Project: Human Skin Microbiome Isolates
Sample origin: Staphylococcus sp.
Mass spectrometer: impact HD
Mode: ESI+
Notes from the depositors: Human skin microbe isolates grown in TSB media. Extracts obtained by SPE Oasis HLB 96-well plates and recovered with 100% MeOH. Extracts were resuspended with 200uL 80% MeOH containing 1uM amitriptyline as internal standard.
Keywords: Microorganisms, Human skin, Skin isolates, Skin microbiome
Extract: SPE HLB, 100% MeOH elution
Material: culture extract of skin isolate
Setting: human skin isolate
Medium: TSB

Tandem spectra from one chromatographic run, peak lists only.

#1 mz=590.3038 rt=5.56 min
<moz>244.072 311.283 312.286 313.287 510.347</moz>
<relInt>6 100 21 4 6</relInt>

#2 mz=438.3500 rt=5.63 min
<moz>70.031 84.049 114.066 132.076 133.083 171.044 211.125 229.138 309.274 326.200 395.160 396.158 413.171 438.349</moz>
<relInt>7 5 6 100 7 5 6 20 5 12 66 19 6 96</relInt>

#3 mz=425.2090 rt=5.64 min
<moz>105.004 130.975 148.985 166.999 311.283 365.204 425.211</moz>
<relInt>5 5 4 4 100 4 11</relInt>

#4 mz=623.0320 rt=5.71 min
<moz>289.931 290.915 331.943 351.950 353.946 393.964 413.971 415.967 455.983 457.979 475.989 477.986 478.983 540.004 541.007 558.016 623.032</moz>
<relInt>7 5 11 8 5 19 15 14 18 6 23 32 4 97 10 34 100</relInt>

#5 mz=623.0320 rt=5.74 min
<moz>125.965 269.924 287.935 289.931 290.916 331.944 351.953 352.935 393.964 395.958 413.969 415.966 455.983 457.981 475.990 477.985 478.984 540.004 541.005 558.013 623.031</moz>
<relInt>4 4 4 7 5 12 7 4 23 4 14 16 20 6 25 37 4 96 10 36 100</relInt>

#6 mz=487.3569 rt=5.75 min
<moz>197.066 485.108 487.356</moz>
<relInt>4 15 100</relInt>

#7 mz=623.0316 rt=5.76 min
<moz>269.924 289.930 291.926 331.944 333.940 351.952 373.957 393.964 395.959 413.971 415.966 455.982 457.977 475.989 477.985 478.980 540.003 541.004 558.014 623.031</moz>
<relInt>4 6 4 13 4 8 4 20 4 15 13 20 6 22 37 4 95 9 29 100</relInt>

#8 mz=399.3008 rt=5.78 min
<moz>283.249 284.259 297.266 311.282 312.285 397.177 399.300</moz>
<relInt>11 4 4 20 6 10 100</relInt>

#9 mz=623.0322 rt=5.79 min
<moz>125.965 269.923 289.931 291.925 331.945 333.940 351.952 353.947 373.957 393.963 413.970 415.967 455.982 457.978 475.990 477.985 478.981 540.003 541.007 558.015 623.032</moz>
<relInt>4 5 7 5 13 5 9 5 5 23 13 14 21 6 24 36 4 100 9 31 88</relInt>

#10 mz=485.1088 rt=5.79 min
<moz>485.109</moz>
<relInt>100</relInt>

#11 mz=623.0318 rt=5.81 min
<moz>287.936 289.931 290.915 291.927 329.948 331.944 333.940 351.951 353.948 393.963 413.971 415.967 416.953 455.983 457.979 475.989 477.986 478.984 540.004 541.006 558.015 623.032</moz>
<relInt>4 7 5 5 4 12 4 9 6 23 17 15 4 20 7 24 39 4 100 10 34 92</relInt>

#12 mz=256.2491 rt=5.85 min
<moz>74.028 88.045 100.045 102.062 116.079 130.096 144.111 158.133 172.147 183.042 186.165 200.179 229.041 256.249</moz>
<relInt>2 12 2 9 3 2 2 2 3 2 1 1 2 100</relInt>

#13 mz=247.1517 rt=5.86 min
<moz>70.031 98.030 103.026 107.031 120.054 124.061 125.064 148.063 154.050 189.099</moz>
<relInt>9 8 10 12 15 100 5 36 16 5</relInt>

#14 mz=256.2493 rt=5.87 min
<moz>74.028 88.043 102.061 116.079 130.098 155.038 167.005 167.036 183.034 214.200 229.053 254.129 256.248</moz>
<relInt>3 11 9 5 3 2 3 3 3 2 2 2 100</relInt>

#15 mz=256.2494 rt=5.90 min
<moz>88.044 102.062 116.080 130.098 130.975 148.985 158.131 172.149 211.030 256.250</moz>
<relInt>15 19 8 5 5 2 4 4 3 100</relInt>

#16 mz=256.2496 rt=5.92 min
<moz>85.069 88.044 102.061 116.078 211.032 256.249</moz>
<relInt>4 15 17 9 4 100</relInt>

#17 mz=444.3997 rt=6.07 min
<moz>311.283 312.286 444.399</moz>
<relInt>100 26 10</relInt>

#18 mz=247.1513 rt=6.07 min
<moz>93.039 98.030 120.053 124.061 125.062 148.063 154.049 165.094</moz>
<relInt>5 9 20 100 5 23 12 10</relInt>

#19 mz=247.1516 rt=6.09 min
<moz>98.030 107.032 120.052 124.060 148.061 149.069 154.049</moz>
<relInt>6 10 24 100 13 5 5</relInt>

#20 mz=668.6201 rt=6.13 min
<moz>283.250 284.253 309.274 311.283 312.290 666.604 668.620</moz>
<relInt>100 14 6 82 8 7 23</relInt>

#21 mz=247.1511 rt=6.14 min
<moz>98.028 103.025 107.031 120.053 124.061 125.063 148.062 154.051 165.088 172.087</moz>
<relInt>6 5 12 19 100 8 20 12 7 5</relInt>

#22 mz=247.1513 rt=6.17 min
<moz>98.029 107.031 120.054 124.060 125.065 148.063 154.049 165.093</moz>
<relInt>6 5 11 100 6 21 12 6</relInt>

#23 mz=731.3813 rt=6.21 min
<moz>184.050 194.982 211.065 520.302 521.294 561.479 563.496 644.008 675.317 676.319 714.379 715.384 716.384 731.382</moz>
<relInt>2 6 2 11 3 3 4 8 5 2 6 6 4 100</relInt>

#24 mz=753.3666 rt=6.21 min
<moz>194.983 360.182 579.531 580.539 751.469 751.518 753.364</moz>
<relInt>4 5 13 7 3 4 100</relInt>

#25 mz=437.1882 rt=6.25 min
<moz>70.031 171.046 183.131 229.137 299.250 303.108 326.201 355.320 437.188</moz>
<relInt>5 5 5 20 5 5 6 6 100</relInt>

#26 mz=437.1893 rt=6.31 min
<moz>84.049 183.125 229.137 326.197 327.196 437.189</moz>
<relInt>6 6 14 5 5 100</relInt>

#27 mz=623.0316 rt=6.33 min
<moz>269.923 287.936 289.932 290.915 331.945 333.940 351.952 373.957 393.964 395.960 413.971 415.967 455.983 457.979 475.990 477.986 540.003 541.006 558.015 623.032</moz>
<relInt>5 4 5 4 13 4 9 5 22 4 15 13 19 6 23 36 100 10 35 96</relInt>

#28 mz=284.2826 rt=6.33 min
<moz>88.044 97.072 102.064 116.078 282.212 284.282</moz>
<relInt>11 3 6 6 5 100</relInt>

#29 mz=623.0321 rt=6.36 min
<moz>269.923 287.936 289.931 291.928 311.938 329.948 331.944 351.951 353.947 373.959 393.965 395.959 413.971 415.966 455.984 457.981 475.991 477.986 540.005 541.008 558.015 623.032</moz>
<relInt>5 4 7 4 4 5 12 8 4 5 23 4 15 15 20 6 22 40 100 9 31 93</relInt>

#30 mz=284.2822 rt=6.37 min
<moz>74.024 88.043 97.071 102.062 116.081 130.096 144.113 172.152 200.182 214.200 240.253 284.282</moz>
<relInt>1 7 2 13 2 4 2 2 2 2 1 100</relInt>

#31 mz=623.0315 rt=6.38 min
<moz>269.922 287.936 289.932 290.914 329.948 331.944 333.940 351.952 352.934 353.946 393.964 395.960 413.971 415.966 455.983 457.979 475.990 477.986 540.004 541.006 558.015 623.032</moz>
<relInt>5 4 6 5 4 12 4 9 4 4 24 6 14 15 22 7 20 41 100 10 37 93</relInt>

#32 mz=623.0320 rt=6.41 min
<moz>125.965 289.931 290.916 291.927 329.948 331.944 351.951 373.957 393.964 413.971 415.967 455.984 457.978 475.990 477.985 540.004 541.009 558.015 623.031</moz>
<relInt>4 6 5 5 4 12 8 4 20 14 14 20 7 23 38 100 8 34 96</relInt>

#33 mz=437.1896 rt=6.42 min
<moz>84.048 129.075 183.128 229.139 299.247 301.103 326.197 355.309 437.188</moz>
<relInt>6 9 8 15 11 7 14 6 100</relInt>

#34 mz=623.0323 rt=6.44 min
<moz>269.924 287.935 289.930 290.914 291.928 331.945 333.938 351.951 353.946 373.956 393.963 395.959 413.971 415.967 455.983 457.979 475.990 477.984 540.005 541.006 558.015 623.031</moz>
<relInt>4 4 7 5 4 12 5 11 5 4 24 5 15 13 21 7 24 37 100 10 36 95</relInt>

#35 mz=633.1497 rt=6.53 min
<moz>107.940 123.092 223.044 284.998 292.119 300.050 355.059 356.060 357.058 359.027 633.150</moz>
<relInt>1 2 2 2 1 2 1 3 4 2 100</relInt>

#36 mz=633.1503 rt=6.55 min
<moz>208.992 223.047 225.026 282.042 283.035 284.999 285.998 286.990 299.048 300.048 301.047 355.064 356.067 357.059 358.060 359.018 359.057 360.014 373.088 431.084 631.402 633.150</moz>
<relInt>1 2 2 1 1 1 1 1 1 1 1 2 1 4 2 1 1 1 1 1 1 100</relInt>

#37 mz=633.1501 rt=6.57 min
<moz>184.869 194.982 223.046 225.038 226.030 266.981 284.998 285.990 286.998 299.051 300.045 301.049 334.224 343.000 355.061 356.059 357.057 361.018 373.092 431.082 631.520 633.150</moz>
<relInt>1 1 2 2 1 1 1 1 2 3 1 2 1 1 3 3 4 1 1 1 1 100</relInt>

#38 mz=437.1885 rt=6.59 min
<moz>129.076 183.128 184.867 211.125 229.139 326.200 355.308 437.190</moz>
<relInt>4 5 6 9 14 7 6 100</relInt>

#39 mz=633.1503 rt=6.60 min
<moz>223.043 225.024 225.043 226.040 227.027 281.041 283.035 284.998 285.998 301.048 355.061 356.061 357.059 358.058 361.011 371.173 437.192 630.339 633.150</moz>
<relInt>3 2 3 1 2 2 1 2 2 2 2 2 4 1 2 1 1 1 100</relInt>

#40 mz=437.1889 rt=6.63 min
<moz>84.048 109.073 183.127 184.867 211.125 229.141 299.253 326.196 355.315 437.189</moz>
<relInt>5 4 5 5 5 9 5 12 4 100</relInt>

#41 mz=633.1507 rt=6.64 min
<moz>220.112 225.026 357.060 358.062 631.490 633.151</moz>
<relInt>6 5 7 4 8 100</relInt>

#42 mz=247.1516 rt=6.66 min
<moz>83.028 98.030 103.025 107.031 120.054 124.061 125.063 148.063 149.066 154.050 165.091 189.094</moz>
<relInt>5 4 4 6 22 100 7 37 3 11 17 4</relInt>

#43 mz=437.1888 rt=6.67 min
<moz>70.030 184.868 229.138 237.092 267.101 283.095 326.198 355.310 437.191</moz>
<relInt>6 9 11 4 6 4 6 5 100</relInt>

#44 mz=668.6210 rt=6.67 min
<moz>283.251 284.252 309.267 311.284 312.289 622.029 664.938 665.287 665.453 668.620</moz>
<relInt>94 20 5 100 17 4 4 4 5 23</relInt>

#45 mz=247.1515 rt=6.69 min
<moz>83.026 98.029 107.032 120.053 124.061 125.063 148.063 154.051 165.089</moz>
<relInt>4 4 7 12 100 4 20 7 11</relInt>

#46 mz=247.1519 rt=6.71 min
<moz>83.028 98.029 107.031 120.053 124.060 125.063 148.062 149.067 154.051 165.089</moz>
<relInt>5 4 13 13 100 5 20 3 8 6</relInt>

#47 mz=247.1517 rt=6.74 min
<moz>83.029 107.032 120.054 124.060 125.064 148.064 154.051 165.090</moz>
<relInt>3 5 16 100 9 21 4 5</relInt>

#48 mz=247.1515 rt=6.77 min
<moz>83.027 98.030 107.031 120.053 124.060 125.064 148.063 154.053 165.093</moz>
<relInt>6 6 11 6 100 4 22 8 6</relInt>

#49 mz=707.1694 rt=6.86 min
<moz>210.142 223.047 225.040 226.027 286.993 299.049 300.054 301.048 311.289 343.005 355.061 356.060 357.061 358.059 359.021 360.024 361.017 373.091 431.090 432.078 537.491 707.171</moz>
<relInt>2 4 2 2 1 2 2 1 1 1 6 3 4 1 2 2 2 2 1 1 3 100</relInt>

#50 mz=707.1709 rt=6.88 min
<moz>223.037 224.047 225.032 285.000 286.999 299.053 302.051 311.287 355.063 356.059 357.060 358.055 359.023 360.021 361.022 373.095 430.073 431.084 537.480 538.489 705.372 707.170</moz>
<relInt>1 1 1 1 2 1 1 1 5 3 4 1 3 1 2 1 1 2 1 1 1 100</relInt>

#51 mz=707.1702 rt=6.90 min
<moz>167.038 223.046 224.048 225.030 284.998 287.001 299.052 300.049 301.048 311.283 355.059 356.064 357.057 358.060 359.022 360.027 361.018 362.019 371.097 429.088 431.076 707.169</moz>
<relInt>1 2 1 1 2 1 2 3 2 1 4 3 4 1 4 1 2 1 2 1 1 100</relInt>

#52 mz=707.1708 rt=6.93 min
<moz>167.033 223.046 224.049 282.034 284.995 286.001 286.997 299.051 300.053 301.047 355.060 356.063 357.062 358.060 359.020 360.024 361.018 362.012 373.095 431.080 551.320 707.170</moz>
<relInt>1 2 1 1 2 1 2 4 1 2 5 4 5 1 3 1 3 1 1 2 1 100</relInt>

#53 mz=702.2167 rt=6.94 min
<moz>73.013 149.018 167.035 223.046 225.026 281.037 284.999 285.998 299.049 300.055 301.047 311.277 341.011 355.062 356.062 357.059 359.020 360.021 361.019 371.092 429.085 430.080</moz>
<relInt>10 10 10 45 34 17 43 13 57 12 13 10 16 100 21 12 65 15 13 11 16 13</relInt>

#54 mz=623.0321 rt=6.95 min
<moz>269.924 287.936 289.931 311.936 331.944 333.940 351.953 373.954 391.967 393.964 395.961 413.971 415.966 455.984 457.981 475.991 477.986 540.004 541.008 558.015 623.033</moz>
<relInt>5 4 7 5 12 5 9 4 4 22 5 14 13 19 8 23 37 100 10 34 96</relInt>

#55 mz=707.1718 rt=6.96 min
<moz>223.048 300.052 301.043 311.279 359.020 362.019 537.496 551.330 607.396 608.389 663.456 664.461 704.458 707.169</moz>
<relInt>6 4 3 4 6 3 4 9 3 4 5 4 4 100</relInt>

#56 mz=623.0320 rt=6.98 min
<moz>289.932 331.944 351.951 393.963 413.971 415.967 455.982 457.979 475.990 477.986 540.005 541.007 558.015 623.032</moz>
<relInt>7 10 6 20 12 11 16 5 20 34 95 9 28 100</relInt>

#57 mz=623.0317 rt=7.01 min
<moz>289.931 291.926 331.944 351.952 373.955 393.964 413.971 415.967 455.984 457.980 475.990 477.986 478.982 540.004 541.007 558.015 623.032</moz>
<relInt>7 4 12 7 4 20 13 16 17 4 21 38 4 99 10 32 100</relInt>

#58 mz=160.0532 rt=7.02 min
<moz>115.025 116.022 117.029 130.039 131.044 132.055 142.037 143.047 160.054</moz>
<relInt>17 5 19 100 12 22 10 17 39</relInt>

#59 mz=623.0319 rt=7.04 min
<moz>269.923 287.936 289.933 291.927 331.944 351.951 353.948 373.957 393.963 395.959 413.971 415.966 455.982 457.979 475.990 477.985 540.004 541.007 558.015 623.031</moz>
<relInt>5 4 6 4 13 8 5 4 23 5 16 13 18 5 22 35 100 8 31 96</relInt>

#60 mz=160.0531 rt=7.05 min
<moz>91.025 115.026 117.028 118.034 130.039 131.043 132.055 142.041 143.047 158.036 160.052</moz>
<relInt>6 18 17 5 100 6 21 8 26 8 23</relInt>
